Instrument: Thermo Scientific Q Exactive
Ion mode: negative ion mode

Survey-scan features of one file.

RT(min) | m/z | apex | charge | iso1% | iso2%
13.53 | 96.960 | 3.6e5 | - | - | -
13.56 | 96.960 | 3.8e5 | - | - | -
13.56 | 252.924 | 1.3e5 | - | - | -
13.56 | 135.045 | 8.5e4 | - | - | -
13.58 | 98.974 | 1.2e5 | - | - | -
13.59 | 156.998 | 1.6e5 | - | - | -
13.59 | 135.045 | 8.5e4 | - | - | -
13.59 | 122.025 | 7.7e4 | - | - | -
13.59 | 141.071 | 5.9e4 | - | - | -
13.61 | 92.011 | 1.1e5 | - | - | -
13.61 | 148.044 | 1.0e5 | - | - | -
13.61 | 200.943 | 5.2e4 | - | - | -
13.63 | 118.993 | 2.9e5 | - | - | -
13.65 | 98.974 | 1.0e5 | - | - | -
13.65 | 237.943 | 5.1e4 | - | - | -
13.68 | 96.939 | 9.7e4 | - | - | -
13.68 | 234.914 | 5.8e4 | - | - | -
13.68 | 140.964 | 4.9e4 | - | - | -
13.69 | 119.077 | 2.9e5 | 1 | 5 | 6
13.70 | 97.000 | 1.2e5 | - | - | -
13.74 | 118.993 | 3.2e5 | - | - | -
13.74 | 181.091 | 8.8e4 | - | - | -
13.74 | 140.963 | 6.1e4 | - | - | -
13.75 | 102.056 | 2.6e5 | - | - | -
13.75 | 164.072 | 2.5e5 | - | - | -
13.75 | 88.040 | 2.4e5 | - | - | -
13.75 | 122.025 | 9.1e4 | - | - | -
13.75 | 148.044 | 7.6e4 | - | - | -
13.75 | 171.077 | 6.9e4 | - | - | -
13.78 | 119.076 | 2.6e5 | - | - | -
13.80 | 135.045 | 9.1e4 | - | - | -
13.80 | 205.160 | 5.3e4 | - | - | -
13.81 | 126.905 | 3.1e5 | - | - | -
13.81 | 119.077 | 2.7e5 | - | - | -
13.81 | 97.001 | 1.1e5 | - | - | -
13.81 | 122.025 | 7.6e4 | - | - | -
13.83 | 96.960 | 3.3e5 | - | - | -
13.85 | 119.076 | 2.0e5 | - | - | -
13.86 | 98.974 | 9.2e4 | - | - | -
13.88 | 118.994 | 2.5e5 | - | - | -
